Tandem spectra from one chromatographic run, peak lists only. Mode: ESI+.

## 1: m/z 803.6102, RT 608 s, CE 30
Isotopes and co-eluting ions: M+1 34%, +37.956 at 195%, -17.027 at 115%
LARGE, >20% | 745.4771 / 621.4859 / 184.0732 / 146.9814 / 86.0962
SMALL, <20% | 708.0803 / 599.5072 / 518.9460 / 185.0775 / 147.9488

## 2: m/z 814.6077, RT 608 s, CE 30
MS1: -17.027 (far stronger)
LARGE, >20% | 184.0732
SMALL, <20% | 269.3709 / 251.3205 / 139.6005 / 116.1805 / 115.7258

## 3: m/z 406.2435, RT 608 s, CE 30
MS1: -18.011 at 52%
LARGE, >20% | 155.2206 / 113.7902 / 87.7051 / 59.1931 / 56.7445

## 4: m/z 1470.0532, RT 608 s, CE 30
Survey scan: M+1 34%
LARGE, >20% | 184.0728
SMALL, <20% | 780.8290 / 361.9744 / 217.1416

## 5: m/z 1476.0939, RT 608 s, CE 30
LARGE, >20% | 597.4882 / 313.2740 / 184.0734
SMALL, <20% | 968.7297 / 598.4923 / 198.0911

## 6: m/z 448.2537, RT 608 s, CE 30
LARGE, >20% | 271.0055 / 213.7480 / 164.0413 / 99.8997

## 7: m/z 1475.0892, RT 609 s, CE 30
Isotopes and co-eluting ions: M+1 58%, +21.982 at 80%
LARGE, >20% | 597.4886 / 184.0732
SMALL, <20% | 646.6761 / 596.4714 / 471.7349 / 313.2732

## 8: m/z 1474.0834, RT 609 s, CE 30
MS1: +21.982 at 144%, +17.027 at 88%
LARGE, >20% | 184.0731
SMALL, <20% | 1181.4656 / 751.2691 / 223.2405

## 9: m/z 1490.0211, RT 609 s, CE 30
LARGE, >20% | 184.0731
SMALL, <20% | 746.5689 / 745.5551 / 744.5627 / 623.4987 / 585.4858 / 413.1435 / 198.0907 / 188.2395 / 185.0768 / 167.0866

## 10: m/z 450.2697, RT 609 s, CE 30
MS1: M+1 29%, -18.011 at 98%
LARGE, >20% | 350.5374 / 291.1676 / 220.3725 / 199.0407 / 66.7918 / 58.4562 / 56.9426 / 54.6216

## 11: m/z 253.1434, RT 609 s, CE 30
LARGE, >20% | 223.9791 / 179.1055 / 119.8490 / 98.1376 / 97.0887

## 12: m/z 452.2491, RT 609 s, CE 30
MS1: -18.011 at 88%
LARGE, >20% | 199.2640 / 159.2408 / 135.9884 / 69.7654 / 58.8726

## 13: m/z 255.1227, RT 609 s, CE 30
LARGE, >20% | 242.6512 / 162.2331 / 90.7291 / 64.5109

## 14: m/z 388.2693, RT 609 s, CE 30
LARGE, >20% | 182.1870 / 113.7348 / 75.6213 / 59.2039 / 50.2412

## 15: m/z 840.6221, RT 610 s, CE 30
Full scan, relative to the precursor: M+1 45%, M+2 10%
LARGE, >20% | 184.0732
SMALL, <20% | 782.5643

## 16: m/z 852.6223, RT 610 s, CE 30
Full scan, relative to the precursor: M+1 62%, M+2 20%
LARGE, >20% | 184.0732
SMALL, <20% | 794.5681 / 184.0520 / 184.0421

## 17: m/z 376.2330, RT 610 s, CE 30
LARGE, >20% | 276.2489 / 181.1671 / 125.9837 / 123.0801 / 114.0181

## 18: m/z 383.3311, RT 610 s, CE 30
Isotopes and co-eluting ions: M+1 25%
LARGE, >20% | 383.3307 / 351.0758 / 194.3229 / 157.7939 / 82.7898 / 58.3832

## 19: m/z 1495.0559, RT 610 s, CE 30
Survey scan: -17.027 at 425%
LARGE, >20% | 184.0733
SMALL, <20% | 1138.5677 / 834.7672 / 544.7357 / 493.3907 / 437.9231 / 423.3695 / 332.1696 / 315.3490 / 214.7495 / 184.0529 / 154.8495

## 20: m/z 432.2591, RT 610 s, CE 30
LARGE, >20% | 117.1110 / 115.7632 / 55.7725

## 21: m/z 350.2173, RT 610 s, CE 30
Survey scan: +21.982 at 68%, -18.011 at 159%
LARGE, >20% | 279.1317 / 259.3315 / 176.9592 / 153.6585 / 127.5364

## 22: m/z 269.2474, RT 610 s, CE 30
LARGE, >20% | 224.9516 / 166.1601 / 151.9793 / 64.9355

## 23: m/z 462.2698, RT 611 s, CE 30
LARGE, >20% | 458.1733 / 173.7197 / 144.4165 / 80.0494 / 53.1511

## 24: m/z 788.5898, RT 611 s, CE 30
LARGE, >20% | 660.7078 / 647.4885 / 388.2586 / 251.8570 / 184.0742 / 164.0087

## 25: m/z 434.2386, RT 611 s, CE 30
LARGE, >20% | 266.2239 / 137.4057 / 133.6405 / 132.9028 / 128.2685 / 123.0261 / 119.6949 / 113.3718 / 113.3605 / 104.3258

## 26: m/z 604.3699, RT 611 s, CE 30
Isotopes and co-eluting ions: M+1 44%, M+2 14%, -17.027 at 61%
LARGE, >20% | 427.2497 / 303.1999 / 165.6723 / 126.0887 / 77.6158

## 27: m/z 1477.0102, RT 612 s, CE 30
LARGE, >20% | 623.5046 / 573.4891 / 465.4601 / 339.2881 / 203.2144 / 185.0784 / 184.0739

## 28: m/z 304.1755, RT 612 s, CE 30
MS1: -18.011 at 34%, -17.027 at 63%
LARGE, >20% | 186.5736 / 114.6371 / 91.3188 / 71.2834 / 68.8142 / 61.9470

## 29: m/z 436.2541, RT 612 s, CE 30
LARGE, >20% | 368.6713 / 149.0224 / 64.8302 / 53.1118

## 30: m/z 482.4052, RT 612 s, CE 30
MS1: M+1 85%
LARGE, >20% | 368.1728 / 283.1758 / 133.0860 / 94.1044 / 89.0598

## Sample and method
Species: Caenorhabditis elegans
Instrument: Thermo Orbitrap ID-X Tribrid
Study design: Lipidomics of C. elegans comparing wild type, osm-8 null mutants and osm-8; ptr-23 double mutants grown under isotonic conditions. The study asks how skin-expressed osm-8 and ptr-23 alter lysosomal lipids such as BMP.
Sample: medium: NGM plates with OP50, 51 mM NaCl; genotype: wild type; time: day 1 adult; material: whole worms (day 1 adults); method: positive mode lipidomics, C18
Project: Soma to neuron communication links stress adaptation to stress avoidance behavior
